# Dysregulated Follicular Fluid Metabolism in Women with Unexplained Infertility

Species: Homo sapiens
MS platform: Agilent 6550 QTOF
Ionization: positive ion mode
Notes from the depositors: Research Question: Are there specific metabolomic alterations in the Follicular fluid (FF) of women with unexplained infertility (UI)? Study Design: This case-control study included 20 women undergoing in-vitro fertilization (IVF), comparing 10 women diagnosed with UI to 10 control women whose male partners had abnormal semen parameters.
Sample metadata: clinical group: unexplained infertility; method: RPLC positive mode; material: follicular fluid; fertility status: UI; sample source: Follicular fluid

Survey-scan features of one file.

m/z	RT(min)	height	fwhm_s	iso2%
153.0612	17.78	6.9e2	12	-
384.3309	17.78	3.8e2	11	-
149.0685	17.80	8.6e2	15	-
124.0833	17.80	3.1e2	17	-
147.9466	17.84	4.4e2	29	-
206.9853	17.85	8.2e2	86	-
229.0107	17.85	6.8e2	68	-
161.0717	17.85	5.1e2	9	-
263.2353	17.85	4.8e2	48	-
207.0994	17.85	4.5e2	11	-
176.1016	17.85	4.2e2	22	-
144.9811	17.85	3.9e2	15	-
240.0281	17.85	3.5e2	15	-
317.0079	17.87	4.2e2	20	-
173.9963	17.87	3.6e2	12	-
211.0871	17.87	3.6e2	26	-
148.9439	17.91	3.7e3	110	-
137.1320	17.91	6.7e2	61	-
151.0375	17.91	5.5e2	20	-
110.0697	17.93	1.3e3	11	-
189.9902	17.93	7.6e2	81	-
244.1031	17.93	5.3e2	45	-
168.0715	17.93	3.9e2	14	-
233.0772	17.93	3.8e2	8	-
158.0799	17.93	3.0e2	11	-
164.9194	17.96	1.0e3	39	-
120.0538	17.96	8.4e2	11	-
154.1306	17.96	3.5e2	17	-
171.0585	17.98	4.9e2	32	-
268.0037	17.98	4.7e2	10	-
413.2627	17.98	3.4e2	14	-
140.9857	17.99	5.2e2	8	-
250.0845	17.99	3.5e2	14	-
125.0595	18.03	9.4e2	13	-
125.0958	18.03	7.2e2	20	-
146.0910	18.03	5.2e2	150	-
112.9684	18.03	5.1e2	19	-
145.9649	18.03	4.6e2	30	-
164.0689	18.03	4.1e2	15	-
159.9713	18.03	4.1e2	23	-
385.3428	18.03	3.8e2	62	-
163.0727	18.04	6.1e2	23	-
211.0205	18.04	4.9e2	16	-
179.1055	18.04	3.8e2	34	-
193.0824	18.06	5.7e2	90	-
128.9505	18.06	4.1e2	41	-
149.0648	18.10	8.6e2	28	-
120.0478	18.12	9.0e2	26	-
194.9638	18.12	4.7e2	24	-
155.0680	18.12	3.7e2	8	-
248.8049	18.15	4.4e2	17	-
169.0849	18.15	4.4e2	9	-
147.0227	18.15	4.4e2	55	-
166.0851	18.15	4.1e2	23	-
145.1004	18.16	4.4e2	12	-
237.0624	18.16	3.6e2	21	-
124.0837	18.16	3.1e2	11	-
147.0440	18.18	1.2e3	22	-
208.9540	18.18	4.0e2	47	-
198.0926	18.18	3.9e2	8	-
316.9684	18.20	4.4e2	6	-
205.0831	18.20	4.0e2	8	-
191.9679	18.20	4.0e2	20	-
132.9008	18.20	3.3e2	5	-
268.0040	18.21	5.6e2	36	-
181.0838	18.21	5.3e2	45	-
164.0522	18.21	3.7e2	22	-
267.0765	18.21	3.6e2	11	-
156.9768	18.23	4.2e2	8	-
157.0808	18.25	6.6e2	27	-
282.0807	18.25	4.7e2	40	-
250.0853	18.25	3.4e2	12	-
129.0549	18.29	4.0e2	5	-
192.8441	18.29	3.7e2	15	-
221.1123	18.30	5.5e2	53	-
164.0429	18.30	4.9e2	9	-
195.0944	18.30	3.4e2	9	-
333.1022	18.30	3.0e2	10	-
161.0578	18.34	5.6e2	11	-
154.1301	18.34	3.3e2	10	-
171.1119	18.34	3.0e2	10	-
159.9713	18.34	2.7e2	10	-
199.0459	18.35	4.3e2	15	-
149.9433	18.37	4.8e2	27	-
169.0495	18.37	4.4e2	11	-
145.0371	18.37	4.2e2	16	-
434.8564	18.37	3.2e2	8	-
231.0839	18.37	2.6e2	10	-
201.0737	18.39	5.4e2	44	-
145.9650	18.39	3.4e2	10	-
279.1566	18.39	3.4e2	5	-
182.0147	18.40	3.2e2	19	-
108.0442	18.42	8.8e2	91	-
125.0953	18.42	5.9e2	7	-
153.0562	18.42	5.3e2	8	-
184.0271	18.42	4.0e2	39	-
112.9979	18.42	3.2e2	14	-
127.1223	18.44	2.7e3	16	-
240.0833	18.44	4.6e2	28	-
127.5556	18.44	4.6e2	15	-
117.9935	18.48	6.8e2	129	-
310.0745	18.48	5.1e2	27	-
102.0544	18.48	4.3e2	95	-
200.0030	18.49	4.9e2	15	-
112.9761	18.49	4.9e2	53	-
182.0640	18.49	4.3e2	15	-
222.1118	18.49	3.4e2	14	-
123.0431	18.52	6.9e2	6	-
115.0749	18.52	6.2e2	32	-
157.0793	18.52	6.1e2	13	-
195.1354	18.52	4.3e2	16	-
258.0419	18.52	3.9e2	14	-
192.9361	18.52	3.9e2	15	-
129.1003	18.52	3.2e2	13	-
151.0382	18.54	6.8e2	42	-
120.0468	18.54	6.2e2	9	-
255.1059	18.54	4.5e2	10	-
150.0560	18.54	3.6e2	28	-
181.1206	18.54	3.3e2	20	-
108.0551	18.56	9.7e2	16	-
145.0690	18.56	6.4e2	23	-
165.0523	18.56	5.3e2	27	-
245.0993	18.56	3.7e2	6	-
140.9859	18.57	5.7e2	129	-
157.0687	18.57	5.5e2	8	-
158.1523	18.57	5.0e2	13	-
142.9816	18.57	4.7e2	46	-
250.0850	18.57	4.5e2	6	-
209.1151	18.57	3.4e2	19	-
365.1030	18.59	5.6e2	69	-
195.0982	18.59	5.0e2	10	-
265.0585	18.59	3.6e2	11	-
263.2358	18.59	3.5e2	6	-
198.1214	18.59	3.5e2	18	-
317.2408	18.59	2.8e2	7	-
113.0233	18.61	8.9e2	41	-
146.0657	18.61	6.3e2	17	-
133.9740	18.61	5.7e2	21	-
132.9007	18.61	4.3e2	82	-
385.3430	18.61	3.4e2	17	-
258.9262	18.61	2.7e2	9	-
157.0161	18.62	9.4e2	70	-
145.0654	18.62	6.5e2	17	-
281.2459	18.62	5.2e2	180	-
147.0533	18.66	1.2e3	17	-
125.0589	18.66	8.6e2	35	-
145.0354	18.66	7.7e2	10	-
229.0838	18.66	6.8e2	23	-
183.1000	18.66	5.3e2	84	-
120.1009	18.66	4.9e2	17	-
161.0943	18.66	2.9e2	15	-
190.8469	18.68	5.5e2	107	-
205.0465	18.68	4.7e2	20	-
376.2575	18.68	4.5e2	23	-
130.0854	18.68	4.3e2	65	-
182.0149	18.68	3.0e2	7	-
203.0515	18.71	1.7e3	53	-
214.9707	18.71	5.2e2	129	-
237.0619	18.71	4.9e2	27	-
160.0039	18.71	4.2e2	8	-
238.0577	18.71	3.7e2	28	-
120.0491	18.73	9.4e2	10	-
163.0730	18.73	7.9e2	54	-
123.0433	18.73	7.2e2	28	-
159.0753	18.73	6.4e2	13	-
243.9236	18.73	4.3e2	45	-
125.0692	18.74	1.1e3	68	-
192.0176	18.74	4.3e2	20	-
171.1117	18.74	4.1e2	8	-
663.4487	18.74	3.5e2	10	-
201.0721	18.76	4.4e2	8	-
123.1159	18.76	4.2e2	12	-
316.9684	18.76	4.1e2	11	-
213.0150	18.76	3.2e2	10	-
182.0621	18.76	2.6e2	8	-
147.0443	18.78	1.3e3	43	-
164.0516	18.78	5.2e2	30	-
169.0852	18.78	4.5e2	41	-
255.2294	18.78	3.6e2	21	-
136.9652	18.78	3.4e2	11	-
120.0529	18.79	6.2e2	15	-
143.0820	18.79	3.8e2	14	-
130.1583	18.79	2.9e2	14	-
191.0807	18.81	5.4e2	17	-
118.0649	18.81	5.4e2	52	-
166.0501	18.81	5.1e2	52	-
143.1063	18.81	3.9e2	32	-
195.0985	18.85	5.1e2	10	-
310.7591	18.85	5.0e2	41	-
120.0457	18.87	7.9e2	9	-
419.3132	18.87	4.3e2	31	-
156.9758	18.87	4.2e2	22	-
211.0877	18.87	4.2e2	9	-
147.1147	18.87	3.7e2	14	-
420.6574	18.87	3.6e2	8	-
134.8860	18.90	5.3e2	95	-
252.9006	18.90	4.5e2	27	-
263.2352	18.90	4.4e2	17	-
202.0454	18.90	3.5e2	35	-
250.0852	18.90	3.4e2	16	-
202.9987	18.90	3.3e2	14	-
156.1372	18.90	3.1e2	17	-
187.0615	18.91	6.3e2	102	-
146.9941	18.91	5.9e2	70	-
166.0859	18.91	4.8e2	35	-
129.1016	18.91	4.8e2	15	-
306.7635	18.91	4.2e2	55	-
116.1063	18.91	3.8e2	7	-
316.9683	18.91	3.4e2	25	-
132.0766	18.91	3.2e2	9	-
127.0363	18.93	1.5e3	11	-
145.0650	18.93	8.3e2	13	-
120.0886	18.93	6.5e2	28	-
360.7015	18.93	4.2e2	12	-
424.6764	18.93	3.8e2	14	-
326.2927	18.93	3.7e2	25	-
124.0847	18.93	3.3e2	8	-
240.0507	18.93	3.2e2	12	-
218.0217	18.95	6.8e2	92	-
182.0634	18.95	5.2e2	31	-
107.5438	18.95	4.8e2	25	-
171.0596	18.95	4.5e2	44	-
231.0513	18.95	3.8e2	11	-
110.0698	18.96	1.2e3	11	-
155.1067	18.96	4.3e2	19	-
243.9240	18.96	3.7e2	14	-
160.0530	18.98	6.2e2	69	-
200.0001	18.98	5.4e2	42	-
146.0708	18.98	5.4e2	5	-
376.2567	18.98	3.5e2	8	-
385.3433	18.98	3.5e2	7	-
173.9977	18.98	2.9e2	7	-
111.0800	19.00	4.1e3	11	-
130.9966	19.00	6.3e2	36	-
284.2931	19.00	4.8e2	48	-
213.0163	19.00	4.3e2	19	-
133.9754	19.04	6.3e2	33	-
153.0597	19.04	5.3e2	15	-
127.5557	19.04	4.6e2	30	-
279.1568	19.04	4.5e2	99	-
147.9469	19.04	3.1e2	17	-
191.9400	19.04	3.1e2	21	-
108.0549	19.05	8.5e2	17	-
151.0378	19.05	4.9e2	10	-
244.1038	19.05	4.3e2	48	-
225.1095	19.05	3.7e2	15	-
182.0163	19.05	3.6e2	11	-
241.0474	19.08	6.2e2	113	-
258.9266	19.08	3.3e2	11	-
120.0472	19.10	9.8e2	21	-
148.0402	19.10	7.1e2	43	-
128.0691	19.10	6.1e2	62	-
268.0039	19.10	4.5e2	20	-
161.0694	19.10	4.4e2	24	-
141.0902	19.10	3.9e2	17	-
169.0875	19.10	3.5e2	8	-
147.0230	19.10	3.3e2	15	-
126.0545	19.12	6.2e2	15	-
137.0397	19.12	5.9e2	11	-
193.0481	19.12	4.8e2	15	-
217.0121	19.13	5.0e2	56	-
164.0420	19.13	3.4e2	17	-
195.0644	19.15	6.4e2	63	-
392.2853	19.15	4.3e2	87	-
192.9265	19.15	4.1e2	8	-
192.9383	19.15	3.7e2	10	-
197.0593	19.15	3.6e2	9	-
151.0480	19.15	3.6e2	9	-
184.0264	19.15	3.1e2	11	-
120.0500	19.17	7.3e2	18	-
237.0606	19.17	5.1e2	11	-
313.2710	19.17	4.6e2	91	-
192.0166	19.17	4.6e2	20	-
115.0747	19.17	3.9e2	25	-
198.0937	19.17	3.9e2	25	-
120.1009	19.17	3.7e2	15	-
169.0852	19.18	4.9e2	18	-
142.9825	19.18	3.8e2	11	-
198.1222	19.18	3.4e2	9	-
174.0561	19.18	3.1e2	10	-
478.6159	19.18	2.3e2	12	-
112.9683	19.22	8.8e2	9	-
145.0374	19.22	6.0e2	57	-
221.1129	19.22	5.0e2	26	-
140.0352	19.22	4.5e2	27	-
161.0948	19.22	3.3e2	9	-
188.0691	19.24	4.6e2	44	-
345.1672	19.24	4.3e2	14	-
195.0980	19.24	4.2e2	18	-
137.0425	19.27	5.2e2	16	-
155.0369	19.27	4.7e2	38	-
129.0544	19.27	4.0e2	14	-
255.1057	19.29	4.7e2	14	-
199.0449	19.29	4.1e2	16	-
385.3424	19.29	3.7e2	17	-
235.0725	19.29	3.2e2	7	-
229.0848	19.30	7.2e2	33	-
146.0640	19.30	7.2e2	19	-
265.2507	19.30	4.9e2	99	-
147.1153	19.30	4.8e2	27	-
116.1063	19.30	4.5e2	12	-
240.0546	19.30	3.0e2	9	-
300.9149	19.32	4.7e2	30	-
156.0332	19.32	3.1e2	19	-
265.0597	19.34	4.4e2	56	-
112.9757	19.34	4.2e2	16	-
120.1013	19.35	4.9e2	21	-
364.7213	19.35	3.0e2	11	-
153.0541	19.37	6.9e2	10	-
133.0651	19.37	4.6e2	29	-
157.0515	19.37	4.3e2	13	-
225.1090	19.37	4.1e2	9	-
392.2849	19.37	3.8e2	26	-
145.9649	19.37	3.4e2	14	-
237.1473	19.37	3.1e2	17	-
420.6569	19.37	2.9e2	9	-
434.8552	19.41	4.1e2	31	-
238.0612	19.41	3.8e2	17	-
129.0667	19.41	3.6e2	23	-
177.1260	19.41	3.3e2	32	-
240.1578	19.41	3.1e2	12	-
188.0899	19.41	2.9e2	9	-
235.0932	19.41	2.6e2	13	-
134.0602	19.46	4.5e2	38	-
166.0852	19.46	4.1e2	19	-
171.0177	19.46	3.0e2	9	-
147.0438	19.47	1.4e3	52	-
130.1581	19.47	5.2e2	46	-
284.2642	19.47	2.8e2	11	-
384.3319	19.47	2.7e2	10	-
201.0995	19.49	3.8e2	22	-
193.1570	19.51	3.2e2	12	-
191.1046	19.51	3.0e2	6	-
225.1087	19.52	5.6e2	23	-
174.0540	19.52	5.2e2	7	-
243.9237	19.52	5.1e2	49	-
326.2928	19.52	3.0e2	17	-
413.2627	19.52	2.7e2	14	-
130.0854	19.54	3.7e2	35	-
101.0219	19.54	3.5e2	15	-
165.0529	19.56	6.1e2	19	-
153.0610	19.56	4.9e2	26	-
256.8182	19.56	4.1e2	26	-
362.6981	19.56	3.0e2	13	-
161.0685	19.60	6.6e2	13	-
118.0650	19.60	6.3e2	36	-
103.0537	19.60	4.8e2	75	-
144.0644	19.60	4.8e2	54	-
233.0780	19.60	4.5e2	112	-
112.9682	19.60	3.8e2	9	-
114.0631	19.61	6.3e2	22	-
182.0636	19.61	5.2e2	14	-
166.0859	19.61	5.1e2	55	-
255.0463	19.61	4.0e2	17	-
143.0806	19.61	3.9e2	11	-
237.1470	19.61	3.6e2	14	-
123.0429	19.65	6.2e2	26	-
127.5561	19.65	4.3e2	15	-
163.1112	19.65	4.3e2	11	-
213.0161	19.65	4.2e2	16	-
195.1351	19.66	6.0e2	60	-
151.0383	19.66	5.7e2	17	-
167.0681	19.68	5.8e2	26	-
306.7634	19.68	5.3e2	99	-
310.7580	19.68	4.7e2	21	-
207.0787	19.68	4.4e2	24	-
217.0123	19.68	4.0e2	28	-
197.0791	19.68	4.0e2	11	-
102.9475	19.68	3.6e2	7	-
258.9262	19.68	3.0e2	6	-
149.0685	19.70	8.6e2	14	-
171.0581	19.70	5.7e2	11	-
231.0827	19.70	5.6e2	14	-
188.0698	19.70	5.2e2	15	-
419.3129	19.70	4.9e2	41	-
218.0217	19.70	4.3e2	51	-
147.0230	19.70	4.1e2	19	-
140.0691	19.70	3.7e2	5	-
253.2142	19.70	3.7e2	8	-
129.0535	19.70	3.5e2	14	-
238.0637	19.70	2.9e2	14	-
364.7213	19.70	2.8e2	7	-
147.1155	19.70	2.6e2	5	-
154.0464	19.71	9.6e2	25	-
101.0591	19.71	4.8e2	59	-
160.0041	19.71	3.7e2	8	-
145.0737	19.73	6.5e2	23	-
145.0661	19.73	6.5e2	22	-
136.0400	19.73	5.4e2	13	-
202.1787	19.73	4.4e2	19	-
128.9508	19.73	3.6e2	15	-
127.0366	19.75	1.3e3	9	-
108.0549	19.75	8.1e2	33	-
120.0898	19.75	7.2e2	17	-
146.0620	19.75	6.8e2	10	-
155.0695	19.75	6.0e2	80	-
130.9961	19.75	5.4e2	27	-
189.0671	19.75	5.3e2	11	-
215.0884	19.75	4.3e2	11	-
263.2356	19.75	3.7e2	44	-
